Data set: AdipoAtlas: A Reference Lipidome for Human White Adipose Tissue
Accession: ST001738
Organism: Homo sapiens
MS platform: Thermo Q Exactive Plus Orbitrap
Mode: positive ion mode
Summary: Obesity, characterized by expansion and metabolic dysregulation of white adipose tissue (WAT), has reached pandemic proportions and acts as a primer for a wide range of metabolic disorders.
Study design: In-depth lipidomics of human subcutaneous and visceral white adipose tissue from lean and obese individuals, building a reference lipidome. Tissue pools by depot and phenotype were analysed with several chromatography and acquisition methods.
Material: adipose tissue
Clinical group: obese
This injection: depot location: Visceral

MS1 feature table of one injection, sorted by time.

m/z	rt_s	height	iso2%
592.354	89	3.4e5	-
394.213	89	2.8e5	-
811.568	89	2.8e5	-
745.514	89	2.6e5	-
203.139	89	2.2e5	-
361.274	89	2.1e5	-
790.538	89	1.9e5	-
455.345	89	1.9e5	-
499.275	89	1.8e5	-
1006.652	89	1.8e5	-
766.538	89	1.6e6	-
526.293	89	1.4e6	-
544.304	89	4.6e5	-
171.102	89	3.6e5	-
409.331	89	2.6e5	-
583.509	89	2.4e5	-
827.591	89	2.3e5	-
604.424	89	2.0e5	-
316.285	89	1.7e5	-
374.239	90	6.9e5	-
772.541	90	2.2e5	-
511.372	90	2.2e5	-
498.866	90	2.2e5	-
526.861	90	4.8e5	-
198.149	90	4.5e5	-
214.085	90	2.8e5	-
382.244	90	2.4e5	-
770.570	91	6.4e5	-
216.159	91	3.9e5	-
171.101	91	3.5e5	-
184.063	91	2.0e5	-
165.114	91	1.3e6	-
758.526	91	4.5e5	-
772.586	91	2.4e5	-
434.824	91	2.1e5	-
191.129	91	2.0e5	-
810.564	92	5.7e5	-
764.521	92	2.1e5	-
150.103	92	2.0e5	-
218.140	92	1.8e5	-
